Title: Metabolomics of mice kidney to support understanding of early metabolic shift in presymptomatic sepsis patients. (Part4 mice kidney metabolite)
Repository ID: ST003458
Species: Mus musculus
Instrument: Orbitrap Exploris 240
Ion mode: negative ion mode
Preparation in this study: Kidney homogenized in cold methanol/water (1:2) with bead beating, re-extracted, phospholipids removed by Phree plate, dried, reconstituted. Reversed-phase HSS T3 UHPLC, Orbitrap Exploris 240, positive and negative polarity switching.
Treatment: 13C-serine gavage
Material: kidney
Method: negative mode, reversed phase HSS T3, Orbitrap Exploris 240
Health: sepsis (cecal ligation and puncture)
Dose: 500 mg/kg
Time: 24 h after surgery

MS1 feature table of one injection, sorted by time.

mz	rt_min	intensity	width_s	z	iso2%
313.238	8.70	2.2e5	3	-	-
223.902	8.70	8.9e4	7	-	-
297.827	8.70	6.3e4	30	-	-
573.788	8.70	4.5e4	11	-	-
203.906	8.71	2.3e5	67	-	-
349.836	8.71	1.3e5	59	-	-
271.874	8.71	4.3e4	7	-	-
192.993	8.72	3.4e5	57	-	-
310.931	8.72	1.0e5	68	-	-
310.857	8.72	5.2e4	37	-	-
411.881	8.73	7.0e4	16	-	-
440.886	8.73	6.9e4	69	-	-
453.786	8.73	5.4e4	59	-	-
582.881	8.73	4.4e4	58	-	-
378.918	8.74	1.2e5	72	-	-
473.836	8.74	6.9e4	67	-	-
226.900	8.74	6.2e4	43	-	-
175.961	8.74	4.6e4	25	-	-
174.908	8.74	4.3e4	53	-	-
146.931	8.76	5.6e4	49	-	-
148.919	8.76	5.6e4	84	-	-
98.939	8.77	1.6e5	12	-	-
412.192	8.77	1.6e5	2	-	-
388.155	8.77	1.4e5	3	-	-
147.947	8.77	6.9e4	70	-	-
98.907	8.77	4.8e4	43	-	-
403.953	8.78	1.6e5	8	-	-
255.929	8.78	1.2e5	10	-	-
572.147	8.78	9.7e4	5	-	-
185.947	8.78	8.2e4	7	-	-
380.922	8.78	4.7e4	16	-	-
494.228	8.79	2.9e5	4	1	-
538.166	8.79	2.8e5	6	-	-
624.215	8.79	2.8e5	6	-	-
737.497	8.79	2.3e5	3	1	-
118.993	8.79	2.0e5	7	-	-
565.239	8.79	1.9e5	5	1	-
265.148	8.79	1.8e5	5	-	-
725.148	8.79	1.7e5	5	3	-
560.183	8.79	1.4e5	5	-	-
647.206	8.79	1.4e5	5	-	-
615.193	8.79	1.3e5	4	-	-
157.931	8.79	1.3e5	6	-	-
944.517	8.79	1.3e5	3	-	-
557.197	8.79	1.2e5	3	-	-
555.239	8.79	1.2e5	4	-	-
136.863	8.79	1.1e5	7	-	-
677.239	8.79	1.1e5	5	-	-
203.074	8.79	1.0e5	4	-	-
629.220	8.79	9.5e4	5	-	-
574.144	8.79	9.1e4	5	-	-
936.516	8.79	8.8e4	3	-	-
300.920	8.79	8.7e4	8	-	-
611.155	8.79	8.0e4	5	-	-
727.148	8.79	8.0e4	5	-	-
716.204	8.79	7.8e4	4	-	-
455.313	8.79	7.7e4	4	-	-
726.150	8.79	7.5e4	5	-	-
248.922	8.79	5.5e4	9	-	-
128.950	8.79	5.2e4	5	-	-
175.942	8.79	4.9e4	12	-	-
913.587	8.80	3.4e5	4	1	-
132.868	8.80	3.3e5	8	-	-
456.304	8.80	3.0e5	3	-	-
421.226	8.80	2.8e5	5	1	-
496.284	8.80	2.7e5	3	1	-
709.466	8.80	2.4e5	3	-	-
91.626	8.80	2.3e5	3	-	-
523.289	8.80	1.9e5	3	-	-
598.239	8.80	1.8e5	4	1	-
539.173	8.80	1.7e5	5	-	-
469.264	8.80	1.7e5	5	-	-
530.205	8.80	1.7e5	4	-	-
553.210	8.80	1.6e5	5	-	-
524.292	8.80	1.3e5	3	-	-
93.957	8.80	1.2e5	3	-	-
353.200	8.80	1.1e5	4	-	-
687.193	8.80	1.1e5	4	-	-
495.267	8.80	1.0e5	5	-	-
509.236	8.80	9.9e4	3	-	-
621.223	8.80	9.8e4	5	-	-
131.944	8.80	9.7e4	5	-	-
313.165	8.80	8.9e4	4	-	-
229.937	8.80	8.8e4	6	-	-
114.329	8.80	8.3e4	3	-	-
569.307	8.80	7.9e4	5	-	-
102.828	8.80	7.8e4	3	-	-
293.178	8.80	6.7e4	7	-	-
555.196	8.80	6.5e4	3	-	-
189.940	8.80	5.2e4	10	-	-
141.936	8.80	5.2e4	9	-	-
388.890	8.80	5.0e4	9	-	-
693.210	8.82	2.7e5	6	1	29
609.250	8.82	2.0e5	6	-	-
615.268	8.82	2.0e5	6	1	-
203.087	8.82	2.0e5	4	-	-
527.275	8.82	1.8e5	6	-	-
110.976	8.82	1.6e5	5	-	-
501.202	8.82	1.5e5	4	-	-
188.942	8.82	1.5e5	8	-	-
703.166	8.82	1.2e5	5	-	-
715.199	8.82	1.0e5	5	-	-
390.906	8.82	1.0e5	9	-	-
217.952	8.82	6.9e4	9	-	-
349.867	8.82	6.1e4	35	-	-
501.317	8.82	5.1e4	4	-	-
323.169	8.82	4.7e4	14	-	-
134.865	8.83	2.5e5	8	-	-
548.284	8.83	2.1e5	6	1	-
455.187	8.83	1.6e5	5	-	-
620.222	8.83	1.2e5	5	-	-
793.136	8.83	1.0e5	5	-	-
692.204	8.83	1.0e5	5	-	-
669.161	8.83	8.8e4	5	-	-
146.966	8.83	7.8e4	48	-	-
647.132	8.83	6.3e4	4	-	-
559.176	8.84	2.4e5	6	-	-
394.152	8.84	2.1e5	3	-	-
445.149	8.84	1.6e5	3	-	-
569.206	8.84	1.6e5	3	-	-
377.162	8.84	1.5e5	3	-	-
393.250	8.84	1.4e5	3	-	-
761.199	8.84	9.6e4	2	-	-
544.204	8.84	5.4e4	5	-	-
446.161	8.85	1.2e5	3	-	-
436.132	8.85	1.1e5	3	-	-
300.067	8.85	5.8e4	3	-	-
151.884	8.86	5.4e4	49	-	-
193.877	8.87	1.8e5	115	-	-
222.901	8.88	4.7e4	14	-	-
411.881	8.88	4.4e4	3	-	-
339.807	8.89	4.4e4	3	-	-
544.998	8.92	1.7e5	3	1	-
518.041	8.92	7.4e4	3	-	-
515.131	8.92	5.7e4	5	-	-
519.996	8.92	4.9e4	3	-	-
393.894	8.92	4.9e4	73	-	-
503.066	8.92	4.6e4	3	-	-
379.156	8.94	2.8e5	7	-	-
200.859	8.94	1.4e5	7	-	-
183.856	8.94	1.3e5	11	-	-
447.144	8.94	1.2e5	7	-	-
530.024	8.94	1.2e5	3	-	-
396.146	8.94	9.1e4	7	-	-
525.087	8.94	8.8e4	6	-	-
600.007	8.94	8.3e4	3	-	-
511.962	8.94	8.0e4	3	-	-
661.062	8.94	5.7e4	7	-	-
222.841	8.94	5.6e4	7	-	-
593.074	8.94	5.4e4	10	-	-
312.836	8.94	5.4e4	16	-	-
136.892	8.94	4.5e4	11	-	-
457.099	8.95	9.3e4	7	-	-
219.951	8.95	9.2e4	22	-	-
175.961	8.95	4.7e4	5	-	-
189.858	8.96	5.7e4	10	-	-
212.920	8.96	4.7e4	5	-	-
165.844	8.97	5.3e4	13	-	-
295.882	8.97	4.3e4	16	-	-
380.159	8.98	6.1e4	7	-	-
223.901	8.99	1.0e5	11	-	-
223.901	9.05	7.5e4	5	-	-
421.188	9.05	6.6e4	3	-	-
431.107	9.05	5.9e4	3	-	-
438.178	9.05	4.7e4	3	-	-
489.175	9.05	4.6e4	3	-	-
408.101	9.06	1.6e5	4	-	-
418.130	9.06	1.2e5	3	-	-
128.878	9.06	1.1e5	63	-	-
398.072	9.06	9.7e4	4	-	-
492.166	9.06	5.0e4	3	-	-
482.138	9.07	1.1e5	5	-	-
495.115	9.08	2.4e5	4	1	55
459.138	9.08	2.0e5	4	1	-
514.148	9.08	1.5e5	4	-	-
383.220	9.08	7.7e4	3	-	-
434.137	9.08	6.9e4	3	-	-
738.021	9.08	6.0e4	3	-	-
550.125	9.08	5.6e4	5	-	-
417.208	9.08	4.9e4	3	-	-
444.166	9.08	4.3e4	3	-	-
455.188	9.09	5.8e4	11	-	-
294.954	9.10	4.8e4	18	-	-
297.925	9.10	4.7e4	74	-	-
443.332	9.13	3.0e5	4	1	-
532.220	9.13	1.7e5	3	1	-
542.249	9.13	1.6e5	4	1	-
522.192	9.13	7.1e4	3	-	-
524.189	9.13	5.4e4	3	-	-
220.896	9.14	6.6e4	55	-	-
411.881	9.14	6.3e4	28	-	-
195.874	9.14	6.0e4	34	-	-
557.202	9.16	1.3e5	4	-	-
402.867	9.16	5.5e4	114	-	-
567.157	9.16	5.0e4	3	-	-
489.214	9.17	2.1e5	3	1	-
506.204	9.17	9.8e4	4	-	-
223.901	9.17	7.9e4	7	-	-
554.719	9.17	6.3e4	58	-	-
271.228	9.17	5.5e4	8	-	-
175.962	9.17	5.5e4	16	-	-
101.981	9.18	6.2e4	30	-	-
416.150	9.19	5.5e4	8	-	-
327.831	9.19	4.5e4	43	-	-
353.849	9.20	5.1e4	30	-	-
216.883	9.20	4.8e4	8	-	-
223.902	9.21	8.9e4	4	-	-
462.878	9.21	7.4e4	32	-	-
622.707	9.22	4.3e4	34	-	-
520.161	9.25	8.8e4	4	-	-
699.962	9.25	8.6e4	3	-	-
510.133	9.25	8.4e4	4	-	-
470.074	9.25	6.8e4	3	-	-
423.075	9.25	4.6e4	3	-	-
294.869	9.25	4.4e4	63	-	-
421.079	9.26	1.4e5	4	-	-
418.130	9.26	1.2e5	3	-	-
373.204	9.26	1.2e5	4	-	-
709.990	9.26	1.2e5	4	1	32
430.130	9.26	1.0e5	3	-	-
480.103	9.26	8.8e4	4	-	-
431.107	9.26	6.6e4	4	-	-
564.060	9.26	6.2e4	3	-	-
486.117	9.26	5.2e4	3	-	-
413.194	9.26	5.0e4	37	-	-
434.049	9.26	4.8e4	3	-	-
436.046	9.26	4.7e4	3	-	-
500.104	9.26	4.6e4	5	-	-
425.169	9.28	5.9e4	7	-	-
686.752	9.30	7.6e4	28	-	-
250.145	9.30	6.8e4	4	-	-
223.902	9.31	7.9e4	7	-	-
371.291	9.31	6.8e4	3	-	-
619.766	9.31	4.4e4	32	-	-
610.810	9.33	5.6e4	113	-	-
204.018	9.38	4.8e4	11	-	-
361.166	9.40	7.5e4	3	-	-
378.157	9.40	6.8e4	3	-	-
529.305	9.41	3.1e5	4	1	-
544.268	9.41	7.2e4	3	-	-
545.272	9.41	6.2e4	7	-	-
554.168	9.41	5.3e4	12	-	-
393.172	9.42	3.2e5	7	1	-
505.172	9.42	1.7e5	9	1	38
539.102	9.42	8.5e4	7	-	-
607.090	9.42	7.5e4	7	-	-
529.147	9.42	6.9e4	5	-	-
675.078	9.42	5.8e4	7	-	-
120.908	9.42	4.6e4	42	-	-
515.201	9.43	1.1e5	9	-	-
471.115	9.43	1.0e5	8	-	-
410.162	9.43	8.8e4	6	-	-
518.143	9.43	7.7e4	9	-	-
648.154	9.43	4.4e4	9	-	-
115.921	9.44	2.2e5	53	-	-
502.224	9.44	1.9e5	11	1	-
461.159	9.44	1.3e5	7	-	-
102.932	9.44	7.9e4	3	-	-
520.140	9.44	5.4e4	9	-	-
174.951	9.44	5.3e4	21	-	-
486.161	9.44	4.8e4	7	-	-
794.085	9.45	1.1e5	9	-	-
784.056	9.45	7.3e4	10	-	-
457.298	9.45	6.9e4	9	-	-
164.836	9.45	5.0e4	178	-	-
570.211	9.46	5.4e4	11	-	-
573.332	9.47	1.9e5	4	1	-
564.197	9.47	6.3e4	12	-	-
489.826	9.48	4.3e4	36	-	-
349.867	9.49	5.3e4	7	-	-
617.358	9.53	1.6e5	4	1	-
163.929	9.53	1.2e5	270	-	-
666.060	9.55	5.8e4	5	-	-
591.987	9.55	4.8e4	5	-	-
661.384	9.56	1.0e5	3	-	-
205.014	9.56	5.2e4	47	-	-
294.880	9.56	4.3e4	32	-	-
705.409	9.60	5.0e4	3	-	-
472.073	9.61	5.2e4	3	-	-
398.887	9.65	4.4e4	77	-	-
223.902	9.67	1.1e5	26	-	-
573.788	9.67	4.5e4	22	-	-
598.854	9.70	4.8e4	91	-	-
121.913	9.70	4.5e4	59	-	-
312.851	9.72	6.6e4	23	-	-
452.923	9.75	5.1e4	241	-	-
200.859	9.78	2.0e5	9	-	-
413.194	9.78	4.5e4	16	-	-
353.213	9.83	4.5e4	3	-	-
672.780	9.86	4.4e4	7	-	-
339.807	9.86	4.4e4	14	-	-
219.951	9.90	1.1e5	53	-	-
223.900	9.93	9.3e4	22	-	-
235.827	9.93	6.2e4	16	-	-
176.875	9.93	5.9e4	43	-	-
385.163	9.93	5.6e4	65	-	-
215.934	9.93	5.2e4	14	-	-
285.853	9.93	4.3e4	56	-	-
297.864	9.93	4.3e4	9	-	-
284.878	9.94	5.4e4	20	-	-
462.878	9.96	9.1e4	49	-	-
612.331	9.97	2.6e5	4	1	-
596.010	9.98	2.3e5	3	1	50
619.016	9.98	4.6e4	3	-	-
407.187	10.00	1.3e5	7	-	-
475.175	10.00	4.9e4	8	-	-
424.177	10.00	4.6e4	5	-	-
588.331	10.01	1.7e5	5	-	-
120.908	10.01	4.6e4	19	-	-
316.801	10.02	5.7e4	25	-	-
149.004	10.02	4.4e4	17	-	-
564.331	10.03	2.3e5	4	1	-
341.076	10.04	1.5e5	4	1	-
500.279	10.04	9.7e4	5	-	-
318.070	10.04	8.2e4	4	-	-
299.096	10.04	7.8e4	4	-	-
380.069	10.04	4.4e4	3	-	-
390.098	10.05	5.8e4	3	-	-
219.951	10.08	8.1e4	3	-	-
654.805	10.10	4.3e4	25	-	-
120.908	10.11	5.4e4	13	-	-
330.899	10.11	4.8e4	69	-	-
374.132	10.11	4.8e4	6	-	-
414.851	10.12	4.5e4	44	-	-
219.951	10.18	1.3e5	11	-	-
102.942	10.18	4.5e4	13	-	-
132.923	10.18	4.3e4	25	-	-
556.764	10.22	5.2e4	75	-	-
622.761	10.22	4.8e4	55	-	-
381.232	10.23	3.1e5	5	1	-
223.901	10.23	1.2e5	24	-	-
507.876	10.23	4.5e4	146	-	-
349.867	10.23	4.4e4	60	-	-
199.900	10.25	4.8e4	52	-	-
199.851	10.28	6.5e4	33	-	-
229.862	10.28	5.4e4	13	-	-
175.961	10.28	4.9e4	5	-	-
195.811	10.28	4.6e4	5	-	-
131.935	10.28	4.6e4	116	-	-
135.895	10.28	4.4e4	5	-	-
302.874	10.29	4.9e4	27	-	-
672.780	10.29	4.7e4	43	-	-
299.259	10.31	4.9e4	6	-	-
657.749	10.31	4.5e4	53	-	-
219.951	10.33	9.8e4	12	-	-
216.883	10.36	4.5e4	87	-	-
284.878	10.37	4.8e4	62	-	-
223.901	10.42	9.8e4	8	-	-
120.908	10.43	5.1e4	26	-	-
215.934	10.43	4.6e4	8	-	-
425.258	10.44	1.9e5	5	1	-
413.194	10.44	4.5e4	45	-	-
223.901	10.46	9.8e4	5	-	-
309.857	10.46	4.3e4	33	-	-
219.951	10.47	1.1e5	13	-	-
304.915	10.47	6.1e4	15	-	-
170.833	10.47	4.4e4	11	-	-
462.878	10.52	8.0e4	40	-	-
598.854	10.52	4.6e4	97	-	-
223.901	10.54	8.2e4	3	-	-
141.913	10.55	5.0e4	41	-	-
469.284	10.56	1.1e5	4	-	-
223.901	10.59	9.6e4	5	-	-
426.103	10.63	9.0e4	6	-	-
489.826	10.63	4.3e4	92	-	-
529.802	10.64	3.5e5	3	-	-
183.856	10.64	3.3e5	3	-	-
199.851	10.64	2.9e5	5	-	-
338.874	10.64	2.5e5	3	-	-
201.867	10.64	2.2e5	3	-	-
235.827	10.64	2.1e5	3	-	-
312.836	10.64	1.9e5	4	-	-
297.864	10.64	1.6e5	4	-	-
515.823	10.64	1.4e5	3	-	-
225.799	10.64	1.4e5	3	-	-
229.862	10.64	1.2e5	2	-	-
227.796	10.64	1.0e5	3	-	-
259.872	10.64	9.8e4	5	-	-
102.932	10.64	9.5e4	7	-	-
350.858	10.64	8.3e4	4	-	-
527.808	10.64	7.3e4	5	-	-
262.859	10.64	7.0e4	7	-	-
222.841	10.64	6.9e4	21	-	-
114.949	10.64	6.0e4	46	-	-
215.934	10.64	5.5e4	67	-	-
231.871	10.64	5.3e4	87	-	-
747.691	10.64	5.0e4	111	-	-
365.884	10.64	4.8e4	36	-	-
597.790	10.64	4.8e4	9	-	-
436.132	10.65	8.4e4	5	-	-
223.901	10.66	1.2e5	14	-	-
428.100	10.66	5.5e4	4	-	-
191.932	10.69	4.8e4	28	-	-
513.310	10.70	8.1e4	5	-	-
468.816	10.74	4.4e4	20	-	-
754.740	10.75	4.4e4	16	-	-
321.211	10.78	7.7e4	5	-	-
358.841	10.78	5.1e4	135	-	-
162.934	10.78	4.6e4	74	-	-
133.904	10.80	4.4e4	268	-	-
